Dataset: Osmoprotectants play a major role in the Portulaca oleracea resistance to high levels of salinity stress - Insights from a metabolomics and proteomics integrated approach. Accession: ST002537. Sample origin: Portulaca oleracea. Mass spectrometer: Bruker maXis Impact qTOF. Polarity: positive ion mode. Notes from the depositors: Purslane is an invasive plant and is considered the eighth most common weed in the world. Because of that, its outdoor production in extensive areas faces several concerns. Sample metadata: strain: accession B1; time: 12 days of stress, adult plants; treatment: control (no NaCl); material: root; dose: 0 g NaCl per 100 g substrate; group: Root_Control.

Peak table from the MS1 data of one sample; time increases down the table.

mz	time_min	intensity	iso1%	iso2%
654.331	16.50	1.1e3	-	-
955.183	16.50	7.8e2	-	-
810.079	16.50	7.7e2	-	-
861.771	16.51	8.4e2	-	-
1013.222	16.51	7.6e2	-	-
680.477	16.51	7.3e2	-	-
875.300	16.51	6.7e2	-	-
817.666	16.52	1.2e3	-	-
417.263	16.52	8.0e2	-	-
797.741	16.53	1.1e3	-	-
720.187	16.53	1.1e3	-	-
809.575	16.53	9.0e2	-	-
522.596	16.53	8.8e2	-	-
801.694	16.53	8.7e2	-	-
1042.248	16.54	8.7e2	-	-
924.799	16.54	8.0e2	-	-
470.331	16.55	8.1e2	-	-
758.220	16.55	7.2e2	-	-
739.202	16.56	9.6e2	-	-
410.385	16.56	8.9e2	-	-
874.968	16.56	8.2e2	-	-
983.704	16.57	7.4e2	-	-
700.508	16.58	1.3e3	74	-
827.709	16.58	1.2e3	73	-
716.637	16.58	1.1e3	-	-
925.660	16.58	1.0e3	-	-
438.378	16.58	7.4e2	-	-
355.011	16.58	7.0e2	-	-
715.635	16.59	1.3e3	-	-
378.900	16.59	8.4e2	-	-
297.243	16.59	7.6e2	-	-
984.895	16.59	7.2e2	-	-
606.617	16.61	1.1e3	-	-
306.894	16.61	9.9e2	-	-
367.113	16.62	1.1e3	-	-
327.008	16.62	1.1e3	-	-
838.598	16.62	9.2e2	-	-
844.686	16.63	1.3e3	-	-
681.492	16.63	9.2e2	-	-
505.852	16.63	8.0e2	-	-
831.686	16.64	7.3e2	-	-
430.243	16.66	1.0e3	-	-
300.929	16.66	8.7e2	-	-
1100.288	16.67	7.3e2	-	-
836.273	16.67	7.0e2	-	-
739.537	16.67	1.0e3	-	-
886.784	16.67	1.0e3	-	-
797.577	16.67	8.3e2	-	-
458.259	16.68	6.8e2	-	-
797.912	16.70	8.4e2	-	-
894.315	16.70	7.8e2	-	-
820.737	16.70	7.5e2	-	-
664.466	16.71	8.1e2	-	-
897.141	16.72	7.8e2	-	-
836.273	16.72	7.0e2	-	-
739.869	16.72	6.8e2	-	-
780.555	16.72	1.1e3	-	-
926.161	16.72	8.3e2	-	-
710.680	16.75	9.7e2	-	-
731.609	16.75	9.3e2	-	-
441.296	16.75	9.0e2	-	-
381.297	16.76	1.3e3	-	-
739.537	16.76	1.1e3	-	-
367.113	16.77	1.0e3	-	-
896.639	16.77	9.6e2	-	-
453.784	16.77	8.8e2	-	-
710.680	16.78	9.7e2	-	-
751.534	16.78	7.9e2	-	-
817.261	16.78	7.4e2	-	-
857.698	16.79	9.6e2	-	-
722.512	16.79	7.4e2	-	-
874.968	16.80	9.9e2	-	-
491.837	16.80	8.8e2	-	-
881.744	16.81	1.1e3	-	-
809.576	16.81	8.2e2	-	-
461.362	16.82	1.0e3	-	-
489.805	16.82	6.8e2	-	-
308.193	16.84	7.3e2	-	-
778.232	16.85	9.3e2	-	-
433.331	16.85	9.1e2	-	-
664.463	16.85	9.0e2	-	-
681.492	16.86	9.9e2	-	-
344.227	16.87	7.6e2	-	-
531.853	16.87	7.0e2	-	-
522.597	16.88	8.0e2	-	-
1521.966	16.88	7.9e2	-	-
855.622	16.88	7.4e2	-	-
794.722	16.88	7.2e2	-	-
817.664	16.89	8.8e2	-	-
984.203	16.90	9.6e2	-	-
816.588	16.90	9.0e2	-	-
810.079	16.90	7.3e2	-	-
509.847	16.90	6.8e2	-	-
831.681	16.91	1.3e3	-	-
491.837	16.91	7.6e2	-	-
782.723	16.91	7.3e2	-	-
868.121	16.91	7.0e2	-	-
387.985	16.92	8.4e2	-	-
827.707	16.92	7.2e2	-	-
473.827	16.93	8.4e2	-	-
441.298	16.93	7.0e2	-	-
896.640	16.94	8.2e2	-	-
860.767	16.94	7.8e2	-	-
954.679	16.94	7.0e2	-	-
482.402	16.96	7.0e2	-	-
946.877	16.97	7.9e2	-	-
654.332	16.97	7.2e2	-	-
367.113	16.98	9.4e2	-	-
815.709	16.98	8.4e2	-	-
522.595	16.98	7.2e2	-	-
838.595	16.99	8.3e2	122	-
898.717	16.99	8.2e2	-	-
780.557	16.99	7.7e2	-	-
912.799	16.99	7.6e2	-	-
926.164	16.99	7.3e2	-	-
301.142	17.00	1.0e3	-	-
867.618	17.00	8.9e2	-	-
355.011	17.02	8.5e2	-	-
983.702	17.02	7.9e2	-	-
719.855	17.02	7.4e2	104	-
700.841	17.02	8.9e2	-	-
834.752	17.02	8.4e2	-	-
858.703	17.03	1.0e3	-	-
1100.287	17.03	7.0e2	-	-
751.535	17.04	1.0e3	-	-
378.899	17.04	8.2e2	-	-
587.356	17.05	9.0e2	-	-
955.181	17.05	8.9e2	-	-
383.366	17.05	7.8e2	-	-
661.812	17.06	8.0e2	-	-
758.548	17.07	8.6e2	-	-
1100.287	17.07	7.0e2	-	-
954.680	17.07	8.0e2	-	-
388.254	17.07	7.7e2	-	-
838.597	17.09	8.8e2	-	-
513.841	17.09	8.5e2	-	-
720.188	17.10	1.3e3	-	-
857.698	17.10	1.2e3	-	-
797.912	17.10	1.0e3	-	-
923.735	17.11	9.4e2	-	-
855.620	17.11	9.1e2	-	-
820.738	17.12	9.6e2	-	-
306.894	17.12	9.6e2	-	-
841.723	17.12	9.4e2	-	-
433.330	17.12	8.2e2	-	-
359.317	17.12	7.1e2	-	-
430.912	17.12	8.5e2	-	-
491.837	17.12	7.6e2	-	-
858.701	17.13	1.0e3	-	-
681.492	17.14	1.2e3	-	-
522.595	17.14	7.6e2	-	-
470.330	17.14	7.4e2	-	-
356.908	17.15	9.8e2	-	-
505.852	17.16	9.2e2	-	-
846.697	17.17	8.5e2	-	-
896.639	17.17	8.2e2	-	-
983.700	17.19	6.8e2	-	-
587.356	17.20	8.0e2	-	-
453.784	17.20	7.2e2	-	-
777.895	17.21	9.3e2	-	-
458.261	17.21	7.0e2	-	-
720.191	17.21	8.8e2	-	-
433.331	17.22	7.2e2	-	-
781.057	17.22	7.0e2	-	-
681.492	17.23	7.7e2	-	-
383.365	17.24	6.9e2	-	-
883.713	17.25	1.1e3	-	-
722.513	17.25	7.8e2	-	-
906.759	17.26	1.2e3	-	-
780.556	17.27	1.0e3	-	-
896.640	17.27	9.8e2	-	-
855.622	17.27	8.0e2	-	-
867.738	17.28	7.8e2	-	-
836.272	17.29	9.2e2	-	-
719.855	17.29	8.8e2	66	-
810.077	17.31	9.0e2	-	-
523.864	17.31	7.0e2	-	-
925.660	17.31	8.8e2	-	-
458.262	17.31	7.7e2	-	-
868.119	17.31	7.6e2	-	-
781.055	17.31	7.6e2	-	-
654.331	17.32	7.2e2	-	-
1041.744	17.32	7.0e2	-	-
486.307	17.33	9.5e2	-	-
356.908	17.33	9.4e2	-	-
367.111	17.33	8.2e2	-	-
850.783	17.34	9.5e2	-	-
809.576	17.34	9.3e2	-	-
839.100	17.34	7.9e2	-	-
378.900	17.35	1.0e3	-	-
430.913	17.35	7.2e2	-	-
522.597	17.36	1.0e3	-	-
863.787	17.36	1.2e3	51	-
700.840	17.36	7.8e2	-	-
884.717	17.37	8.5e2	-	-
306.894	17.38	1.1e3	-	-
1013.222	17.38	8.5e2	-	-
780.554	17.38	8.2e2	-	-
297.241	17.38	6.8e2	-	-
368.424	17.39	9.2e2	-	-
